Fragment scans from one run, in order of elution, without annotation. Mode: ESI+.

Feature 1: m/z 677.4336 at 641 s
moderate | 129.983,158.955,226.942,265.953,629.075,658.427,663.904,664.420,674.915,675.168,675.415,675.666,675.915
intense | 677.432

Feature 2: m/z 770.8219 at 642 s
faint | 227.946,627.503,692.770,707.119,721.785
moderate | 90.974,158.958,265.953,294.922,362.912,430.897
intense | 226.943,770.824

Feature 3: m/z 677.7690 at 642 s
faint | 158.955,629.409,642.152,658.104,658.418,658.751,663.914,674.913,675.180,675.424,675.671,675.923
moderate | 226.943
intense | 677.768

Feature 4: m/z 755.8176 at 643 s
faint | 216.916,352.885,706.782,714.366,736.125,736.476
moderate | 226.943,707.125,707.454,713.356
intense | 184.066,711.353,712.355,755.817

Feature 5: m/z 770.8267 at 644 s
faint | 194.998,227.948,265.953,362.860,692.775,707.120
moderate | 158.959,294.929,430.896
intense | 226.943,362.915,770.830

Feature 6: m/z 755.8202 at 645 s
faint | 158.958,226.943,707.130,707.459,710.352,714.364
moderate | 184.066,713.363
intense | 711.358,712.360,755.818

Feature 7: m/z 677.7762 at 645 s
faint | 200.942,226.944,309.274,395.241,629.414,629.758,641.917,663.910,664.179,674.909,675.164,675.414,675.672
intense | 677.775

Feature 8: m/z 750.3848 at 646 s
faint | 713.363
moderate | 712.363
intense | 709.359,710.363,711.359

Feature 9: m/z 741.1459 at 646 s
faint | 90.975,603.514,662.552,692.782,721.785
moderate | 129.985,158.957,226.944,265.955,692.120,692.450,721.465,722.139
intense | 741.147

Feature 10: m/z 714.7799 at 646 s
moderate | 158.958,226.943,693.445,711.353,711.455,711.700,711.945,712.128,712.197,712.359
intense | 692.115,692.450,692.786,693.115

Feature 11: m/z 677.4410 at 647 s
faint | 90.974,129.984,158.959,197.971,226.945,265.955,482.302,628.746,629.080,674.921,675.171,675.685,675.931
intense | 677.441

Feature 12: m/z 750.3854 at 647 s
faint | 713.368
moderate | 712.363
intense | 709.360,710.362,711.361

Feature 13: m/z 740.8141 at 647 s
faint | 90.974,266.955,692.132,692.775,693.108,721.812,722.692,737.476
moderate | 158.961,226.943,265.954,692.451
intense | 740.813

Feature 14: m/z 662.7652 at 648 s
faint | 252.865,282.269,630.883,642.157,644.085
moderate | 90.974,158.960,226.945,264.260,283.257,309.267,643.420,643.751
intense | 662.765

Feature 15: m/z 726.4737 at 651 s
faint | 158.958,216.916,677.444,677.777,678.098,678.443,689.430,706.810,707.117,711.941,723.208,723.464
moderate | 226.946
intense | 726.471

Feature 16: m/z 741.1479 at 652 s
faint | 90.975,129.985,158.958,197.969,362.921,401.925,420.815,603.511,692.451,737.484
moderate | 226.943,265.955
intense | 741.148

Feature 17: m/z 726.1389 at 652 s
faint | 158.961,216.914,226.942,252.870,677.778,678.113,685.420,689.931
intense | 726.140

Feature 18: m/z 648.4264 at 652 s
faint | 90.976,242.919,243.934,265.954,347.171,441.280,628.749,629.081,630.906,631.148,631.402
moderate | 158.961,226.944
intense | 648.428

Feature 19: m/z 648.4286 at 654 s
faint | 90.973,158.961,243.934,291.103,347.170,403.238,441.279,591.384,628.745,631.406
moderate | 226.944
intense | 648.427

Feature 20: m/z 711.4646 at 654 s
faint | 90.976,129.984,158.958,216.920,242.919,265.958,662.765,663.097,663.442,692.449
moderate | 226.944,709.361
intense | 711.462

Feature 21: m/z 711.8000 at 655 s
faint | 90.975,129.984,158.960,216.917,265.954,304.968,663.098,663.433,664.107,678.926,693.329
moderate | 226.944,709.363
intense | 711.797

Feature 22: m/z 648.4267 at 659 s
faint | 90.974,129.986,158.960,226.945,242.920,243.934,265.960,409.255,645.412,645.654,645.912,646.161,646.409
intense | 648.427

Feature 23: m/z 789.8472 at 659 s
faint | 379.912,709.365,711.375,741.151
moderate | 158.960,185.068,226.945,243.933,447.891,740.810,786.039,786.526
intense | 184.068,789.847

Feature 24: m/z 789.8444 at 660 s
faint | 242.922,447.897,709.362,786.822
moderate | 158.961,185.071,243.938,362.920,379.906,786.037,786.535
intense | 184.069,226.945,789.848

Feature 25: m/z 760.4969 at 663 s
faint | 218.916,265.955,676.575,711.461,740.810
moderate | 158.959,216.916,226.947,352.890,677.573,711.799,712.132
intense | 184.069,760.498

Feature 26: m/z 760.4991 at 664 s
faint | 129.983,265.956,352.891,420.874,676.573,678.579,712.142
moderate | 158.959,216.918,226.947,677.572,711.805
intense | 184.069,760.499

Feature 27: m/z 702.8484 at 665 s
faint | 129.984,227.949,265.956,294.930,430.905,682.789
moderate | 90.975,158.960,362.919,682.115,682.455
intense | 226.946

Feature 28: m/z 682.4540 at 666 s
faint | 158.960,243.939,297.272,309.269,645.922,648.429,663.107,667.432,667.673,678.930,679.442,680.605
moderate | 226.946
intense | 682.453

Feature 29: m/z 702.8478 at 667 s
faint | 129.985,430.905,683.116
moderate | 90.975,158.961,294.932,362.918,682.116,682.451,682.788
intense | 226.946

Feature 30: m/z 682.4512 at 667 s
faint | 129.989,158.960,216.915,226.944,243.941,309.273,645.661,645.916,663.113,679.185,679.441,680.606
intense | 682.452

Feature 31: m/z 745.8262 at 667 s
faint | 129.982,158.957,605.539,696.790,697.122,697.474,710.380,726.148,726.220,743.152
moderate | 226.946,265.957,709.364
intense | 745.824

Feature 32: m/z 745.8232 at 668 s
faint | 158.960,265.952,605.542,696.789,697.457,725.964,726.121,726.223,726.469,743.467
moderate | 226.946,697.129,709.365
intense | 745.823

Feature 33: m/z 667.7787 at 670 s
faint | 294.934,297.273,311.247
moderate | 90.974,158.960,284.261,309.272,312.291,648.089,648.430
intense | 226.946,283.258,311.287,667.777

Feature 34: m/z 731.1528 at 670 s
faint | 129.985,216.920,712.157,714.941
moderate | 90.976,158.962,265.958,362.918,682.122,682.444,682.789,711.466
intense | 226.947,731.153

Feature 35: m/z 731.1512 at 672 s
faint | 184.066,362.924,667.434,682.119,683.122,693.196,727.464
moderate | 90.974,158.961,265.958,682.447,682.785
intense | 226.947,731.153

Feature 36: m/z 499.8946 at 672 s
faint | 227.945,495.562,496.496
moderate | 129.984,497.566
intense | 90.974,158.961,226.947,496.564

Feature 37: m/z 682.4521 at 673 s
faint | 90.972,129.984,158.961,226.947,283.250,309.276,311.286,679.461,680.603
intense | 682.453

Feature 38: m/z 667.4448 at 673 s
faint | 90.974,284.262,297.277,309.273,312.292,362.918,634.679,648.109
moderate | 158.960,226.947,283.257,311.288
intense | 667.443

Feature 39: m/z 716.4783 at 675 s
faint | 129.984,294.938
moderate | 90.975,158.960,242.920,243.938,265.954,647.540,667.446,667.777,668.111,668.445
intense | 226.947,716.476

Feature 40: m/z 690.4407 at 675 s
moderate | 158.960,216.916,265.955,309.273,352.899,668.780,670.940,671.185,671.431
intense | 226.947,667.443,667.778,668.114,668.444

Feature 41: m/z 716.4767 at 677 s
faint | 90.975,197.972,265.959,398.866,466.853,647.546,668.123,683.207,696.799
moderate | 158.961,226.947,243.935,667.773
intense | 716.478

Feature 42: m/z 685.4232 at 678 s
faint | 226.945,668.120,681.928,682.695,683.787
moderate | 667.440,667.778,682.192,683.122,683.459
intense | 682.121,682.455,682.789,685.424

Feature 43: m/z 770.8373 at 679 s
faint | 90.975,498.895,716.138,731.153
moderate | 158.961,265.960,294.932,362.919,430.906,745.500,745.831,746.166,746.497
intense | 226.947

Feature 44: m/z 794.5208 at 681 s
faint | 158.960,216.917,368.350,745.501,745.831,775.191
moderate | 130.158,226.946,311.291,685.417,686.427
intense | 794.526

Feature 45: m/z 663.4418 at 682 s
moderate | 226.948,283.260,311.290,552.321,608.385,660.173,660.428,660.678,663.445
intense | 439.195,495.259,496.259,551.320,607.381

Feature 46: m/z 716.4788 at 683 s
faint | 158.959,242.919,243.939,362.921,466.846,667.449,667.778,668.120,682.200,713.138,714.954
moderate | 226.947
intense | 716.478

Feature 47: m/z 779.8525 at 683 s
faint | 158.964,243.934,265.959,577.519,599.494,723.485,731.159,776.859
moderate | 146.980,226.947,311.286,731.486,731.827
intense | 779.852

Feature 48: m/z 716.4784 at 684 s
faint | 90.975,158.961,242.917,243.935,265.957,667.441,667.782,668.115
moderate | 226.948
intense | 716.478

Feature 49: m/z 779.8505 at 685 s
faint | 158.960,265.954,304.971,577.515,599.500,716.485,723.470,731.495,776.514
moderate | 90.975,146.979,226.949,311.288
intense | 779.850

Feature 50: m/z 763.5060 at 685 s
moderate | 158.962,216.920,218.917,265.957,284.904,294.932,352.891,717.141,763.499
intense | 101.068,184.071,226.949,716.143,716.478

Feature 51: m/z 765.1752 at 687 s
faint | 90.975,129.985,218.920,265.963,716.820,762.499
moderate | 101.070,158.963,184.070,362.922,430.905,716.474
intense | 226.947,765.177

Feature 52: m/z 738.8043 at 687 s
moderate | 129.984,362.924,401.938,430.904,717.144,719.216,735.819,736.155
intense | 158.962,226.947,265.957,716.146,716.476,716.812

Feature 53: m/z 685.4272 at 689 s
faint | 216.920,265.964,283.260,649.181,667.444,671.192,682.196,682.692,683.423
moderate | 158.962,226.947,667.779,682.448
intense | 685.424

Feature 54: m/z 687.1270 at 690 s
faint | 90.973,129.984,158.963,243.939,265.958,667.781,668.115,668.442,685.244
moderate | 226.947,667.448
intense | 685.427,687.127

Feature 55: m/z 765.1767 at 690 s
faint | 90.977,265.960,430.907,716.134,716.806
moderate | 158.961,184.072,362.921
intense | 226.948,765.179

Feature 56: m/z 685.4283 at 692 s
faint | 243.938,682.452,683.438
moderate | 158.962,226.948,265.956
intense | 685.427

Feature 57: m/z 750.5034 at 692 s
faint | 129.987,362.923,701.462,702.145,702.475,718.956,747.496,748.493
moderate | 158.961,226.948,243.941,701.806
intense | 750.501

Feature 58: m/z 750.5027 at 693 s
faint | 129.987,265.957,701.460,701.809,702.152,702.474,702.802,709.385,747.140,747.474
moderate | 158.962,226.950
intense | 750.502

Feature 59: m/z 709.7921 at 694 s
moderate | 129.986,158.959,265.957,687.737,687.800,688.135,707.456,707.714,707.956,708.220
intense | 226.948,686.795,687.130,687.465

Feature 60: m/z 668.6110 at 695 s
faint | 90.976,265.960,285.267
moderate | 158.962,284.262,312.295
intense | 226.949,283.259,311.291,668.610

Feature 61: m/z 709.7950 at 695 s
moderate | 90.976,158.964,226.950,265.958,687.799,688.137,688.473,696.955,707.464,707.720,707.966
intense | 686.798,687.129,687.465

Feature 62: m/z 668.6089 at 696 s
faint | 197.971,285.266,313.297,362.920
moderate | 90.975,158.962,265.959,284.263,312.295
intense | 226.948,283.259,311.290,668.612

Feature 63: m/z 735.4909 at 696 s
faint | 243.941,265.961,294.938,687.805
moderate | 90.972,158.963,184.067,362.923,430.912,686.792,687.140,687.467
intense | 226.948,735.493

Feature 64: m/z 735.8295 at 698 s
faint | 90.976,129.985,184.073,265.959,294.935,430.909,686.802,687.812
moderate | 158.963,362.923,687.129,687.470
intense | 226.949,735.829

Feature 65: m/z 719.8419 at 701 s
moderate | 227.951,242.924,265.961,294.942,362.927,379.912,430.906,685.702,701.464,701.805,702.151
intense | 158.963,226.948,243.938

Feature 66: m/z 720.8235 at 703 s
faint | 311.927,447.907,718.720
moderate | 158.962,242.921,265.963,362.926,379.909,685.434,685.949,702.141
intense | 226.948,243.939,720.819

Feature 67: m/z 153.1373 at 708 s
moderate | 96.080,98.084,111.091,125.104
intense | 153.137

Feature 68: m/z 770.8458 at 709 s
faint | 90.976,227.953,265.962,498.900
moderate | 158.963,294.935,362.923,430.910
intense | 226.949

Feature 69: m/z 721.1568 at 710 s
faint | 90.977,129.986,311.928,362.925,379.918,430.909,447.896,469.923,685.443
moderate | 158.963,226.950,243.941
intense | 721.157

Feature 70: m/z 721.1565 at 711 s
faint | 90.976,129.985,227.951,242.924,265.955,362.920,379.911,430.909,447.904,700.970
moderate | 158.963,243.939
intense | 226.950,721.157

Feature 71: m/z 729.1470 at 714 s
moderate | 158.962,265.959,685.430,686.444,707.482,711.214,711.463
intense | 226.951,706.149,706.481,706.813,707.159

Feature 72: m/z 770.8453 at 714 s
faint | 90.976,129.987,770.852
moderate | 158.962,227.953,265.963,294.936,362.924,430.908
intense | 226.950

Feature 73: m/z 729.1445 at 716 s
moderate | 129.986,158.963,265.962,294.941,685.437,686.443,707.151,707.488,711.454,711.719
intense | 226.951,706.149,706.484,706.818

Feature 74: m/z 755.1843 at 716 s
moderate | 90.976,158.965,184.072,197.975,362.924,401.942,430.911,706.150,706.480,706.814,707.162
intense | 226.951,265.959,755.177

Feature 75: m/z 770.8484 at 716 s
faint | 90.977,227.954,265.962,498.897
moderate | 158.963,294.938,362.925,430.912
intense | 226.950

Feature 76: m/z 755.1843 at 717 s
faint | 735.496
moderate | 90.977,129.985,158.964,184.073,243.941,265.961,430.918,706.144,706.480,706.819,707.153
intense | 226.951,755.181

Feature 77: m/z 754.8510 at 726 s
faint | 90.977,146.984,243.945,361.270,551.507,752.494
moderate | 158.964,226.952,697.472,706.150,706.485
intense | 184.072,754.850

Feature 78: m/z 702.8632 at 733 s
faint | 227.954,294.939
moderate | 90.976,158.964,362.926,430.914
intense | 226.951

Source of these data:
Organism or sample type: Mus musculus
Instrument: impact
Study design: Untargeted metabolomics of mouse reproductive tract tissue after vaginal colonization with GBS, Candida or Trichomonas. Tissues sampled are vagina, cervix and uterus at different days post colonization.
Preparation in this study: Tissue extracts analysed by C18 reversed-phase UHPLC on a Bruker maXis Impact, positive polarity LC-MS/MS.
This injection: method: C18 RP-UHPLC positive maXis Impact; treatment: Candida colonization; material: vagina
Accession: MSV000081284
